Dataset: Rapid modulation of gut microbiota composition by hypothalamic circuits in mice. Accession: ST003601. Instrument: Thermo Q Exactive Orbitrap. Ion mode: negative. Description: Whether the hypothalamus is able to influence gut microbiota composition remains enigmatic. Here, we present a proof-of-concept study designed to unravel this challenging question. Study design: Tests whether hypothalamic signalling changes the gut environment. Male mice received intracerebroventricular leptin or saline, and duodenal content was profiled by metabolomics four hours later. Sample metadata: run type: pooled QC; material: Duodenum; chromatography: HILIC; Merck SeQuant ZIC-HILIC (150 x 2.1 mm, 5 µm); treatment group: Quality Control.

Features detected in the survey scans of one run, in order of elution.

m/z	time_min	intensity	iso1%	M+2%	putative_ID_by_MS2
61.9883	12.47	3.7e6	-	-
175.0734	12.47	2.7e6	7	-
174.0894	12.58	1.3e7	6	-
131.0839	12.58	3.2e6	-	-
237.0844	12.58	1.4e6	-	-
214.0494	12.74	4.9e7	5	1
112.0530	12.74	4.2e6	-	-
91.0044	12.79	1.9e8	-	-
133.0155	12.90	1.4e7	4	1
96.9705	12.90	4.0e6	-	-
80.9753	12.95	1.8e6	-	-
91.0044	13.01	2.1e8	-	-
93.0086	13.01	2.2e6	-	-
231.9320	13.01	1.9e6	-	-
205.0835	13.01	1.7e6	9	-
91.0015	13.11	1.4e6	-	-
61.9883	13.17	4.3e6	-	-
267.1460	13.27	1.1e6	-	-
133.0155	13.33	9.9e6	-	-
112.0530	13.38	4.4e6	-	-
302.1014	13.49	6.8e7	10	2	C9H21NO8P-
242.0802	13.49	7.0e6	6	-
559.2044	13.49	3.4e6	18	-
92.0077	13.65	4.7e6	-	-
61.9883	13.65	3.3e6	-	-
231.9319	13.70	1.3e6	-	-
91.0044	13.81	2.0e8	-	-
80.9753	13.81	2.1e6	-	-
61.9883	13.86	4.8e6	-	-
232.0941	13.92	1.0e6	-	-
191.0682	13.97	2.2e6	7	-
61.9883	14.02	5.2e6	-	-
91.0044	14.13	2.2e8	0	1
146.9671	14.24	1.8e6	-	-
92.0077	14.40	4.9e6	-	-
93.0086	14.50	2.0e6	-	-
117.0206	14.50	1.6e6	-	-
228.0648	14.61	3.4e7	6	1
168.0442	14.61	5.5e6	4	1
112.0530	14.61	5.0e6	-	-
411.1304	14.61	1.3e6	10	-
91.0043	14.66	2.0e8	2	-
89.0251	14.66	5.9e6	-	-
91.0044	14.87	2.0e8	-	-
61.9883	15.03	4.1e6	-	-
194.9283	15.09	2.1e7	-	-
96.9609	15.09	1.2e7	-	-
231.9319	15.09	1.5e6	-	-
91.0043	15.25	2.2e8	2	1
128.0366	15.25	7.4e6	-	-
61.9883	15.35	5.2e6	-	-
146.9671	15.35	1.8e6	-	-
91.0044	15.57	2.0e8	-	-
89.0251	15.57	5.7e6	-	-
112.0530	15.57	3.9e6	-	-
93.0086	15.57	2.0e6	-	-
91.0044	15.78	2.0e8	-	-
146.9671	15.78	3.2e6	-	-
89.0251	15.94	5.7e6	-	-
61.9883	15.99	5.9e6	-	-
80.9753	16.04	2.0e6	-	-
91.0044	16.10	2.1e8	-	-
154.0634	16.15	2.6e7	6	-
163.0746	16.15	5.5e6	-	-
217.0583	16.15	3.0e6	6	-
309.1316	16.15	1.6e6	-	-	C12H17N6O4-
61.9883	16.20	5.8e6	-	-
89.0251	16.31	5.9e6	-	-
173.1053	16.53	1.1e7	6	-
91.0044	16.69	2.3e8	2	-
80.9753	16.69	1.6e6	-	-
112.0530	16.79	3.2e6	-	-
89.0251	16.95	6.2e6	-	-
91.0044	17.17	2.2e8	-	-
92.0076	17.55	5.3e6	1	-
80.9753	17.55	1.5e6	-	-
91.0015	17.71	1.6e6	-	-
91.0044	17.76	2.4e8	-	-
93.0086	17.76	2.3e6	-	-
89.0251	17.81	5.8e6	-	-
160.8431	17.97	2.0e6	-	-
61.9883	18.13	5.7e6	-	-
61.9883	18.29	6.0e6	-	-
89.0251	18.29	5.8e6	-	-
112.0529	18.46	2.1e6	-	-
92.0077	18.56	5.3e6	-	-
91.0016	18.56	1.9e6	-	-
91.0044	18.99	2.1e8	3	-
91.0044	19.10	2.3e8	2	-
91.0016	19.20	1.7e6	-	-
164.8371	19.36	2.7e6	-	-
89.0251	19.42	6.6e6	-	-
214.8806	19.42	2.5e6	-	-
91.0044	19.47	2.1e8	-	-
164.8371	19.58	3.0e6	-	-
80.9753	19.63	1.9e6	-	-
133.0155	19.63	1.8e6	5	-
91.0044	19.79	2.1e8	-	-
160.8432	19.79	1.4e7	2	95
128.0367	19.79	6.8e6	-	-
164.8371	19.79	4.1e6	-	-
117.0207	19.79	3.3e6	4	-
197.8086	19.79	2.7e6	-	-
111.0213	19.79	2.7e6	4	6
195.8116	19.79	2.3e6	-	-
112.0530	19.79	1.9e6	-	-
118.0523	19.79	1.9e6	4	-
209.0673	19.79	1.6e6	8	-
195.0517	19.79	1.6e6	-	-
82.9724	19.79	1.5e6	-	-
199.8057	19.79	1.2e6	-	-
89.0251	19.84	7.6e6	-	-
61.9883	19.84	6.2e6	-	-
255.8222	19.84	1.5e6	-	-
257.8192	19.84	1.4e6	-	-
91.0044	19.90	2.1e8	-	-
61.9883	20.06	5.5e6	-	-
160.8432	20.11	1.1e7	-	-
80.9753	20.11	1.7e6	-	-
91.0073	20.16	1.5e6	-	-
174.9570	20.43	3.0e6	3	1
91.0044	20.59	1.9e8	-	-
89.0251	20.65	6.5e6	-	-
128.0366	20.65	3.0e6	-	-
80.9753	20.70	1.2e6	-	-
61.9883	20.81	5.1e6	-	-
91.0044	21.18	2.0e8	-	-
61.9883	21.18	5.2e6	-	-
91.0016	21.29	1.5e6	-	-
128.0366	21.40	2.5e6	-	-
89.0251	21.50	6.5e6	-	-
61.9883	21.61	5.4e6	-	-
91.0044	22.09	2.0e8	-	-
162.8403	22.09	7.1e6	-	-
160.8432	22.25	7.1e6	-	-
92.0077	22.25	5.0e6	-	-
128.0366	22.25	2.5e6	-	-
91.0044	22.30	2.1e8	0	-
89.0251	22.36	6.6e6	-	-
164.8371	22.36	2.0e6	-	-
61.9883	22.57	4.9e6	-	-
128.0366	22.84	2.6e6	-	-
61.9883	22.95	5.5e6	-	-
91.0016	22.95	1.4e6	-	-
91.0044	23.00	2.1e8	0	-
146.9672	23.06	9.2e6	-	-
89.0251	23.06	6.7e6	-	-
61.9883	23.06	5.8e6	-	-
89.0251	23.27	6.6e6	-	-
61.9883	23.32	5.8e6	-	-
91.0044	23.80	2.0e8	0	-
128.0366	23.91	2.3e6	-	-
243.8993	23.91	1.5e6	-	-
61.9883	23.97	5.8e6	-	-
89.0251	24.24	6.3e6	-	-
128.0366	24.29	2.3e6	-	-
91.0012	24.40	1.3e6	-	-
89.0251	24.66	6.1e6	-	-
128.0366	24.82	2.4e6	-	-
91.0044	24.88	2.0e8	0	1
92.0077	24.88	4.7e6	-	-
61.9883	24.93	5.7e6	-	-
91.0014	24.93	1.4e6	-	-
159.8797	25.36	1.2e6	-	-
91.0044	25.42	1.9e8	0	-
241.8992	25.42	1.2e6	-	-
93.0087	25.68	1.7e6	-	-
61.9883	25.79	6.6e6	-	-
187.8619	25.84	1.5e7	3	61
214.8806	25.84	6.4e6	3	29
89.0251	25.84	5.7e6	-	-
128.0366	25.84	2.3e6	-	-
160.8431	25.90	6.8e6	-	-
164.8371	25.90	2.1e6	-	-
191.8559	25.95	1.5e6	4	3
91.0044	26.11	1.8e8	-	-
61.9883	26.16	7.0e6	-	-
128.0368	26.16	2.0e6	-	-
91.0013	26.22	1.1e6	-	-
91.0044	26.32	1.7e8	-	-
128.0366	26.59	2.3e6	-	-
61.9883	26.70	7.6e6	-	-
164.8371	26.70	2.0e6	-	-
89.0251	26.75	4.5e6	-	-
61.9882	26.86	8.5e6	-	-
92.0076	26.86	4.3e6	-	-
255.8221	26.86	1.2e6	-	-
257.8192	26.91	1.1e6	-	-
149.9956	26.96	2.0e6	-	-
128.0367	27.39	2.4e6	-	-
146.9672	27.50	1.3e7	-	-
91.0044	27.72	1.7e8	-	-
61.9883	27.72	1.0e7	-	-
128.0366	27.72	5.1e6	-	-
80.9752	27.72	2.3e6	-	-
117.0206	27.72	2.3e6	6	-
164.8371	27.72	2.0e6	-	-
93.0086	27.72	1.7e6	-	-
80.9753	27.87	1.0e6	-	-
61.9883	28.04	9.4e6	-	-
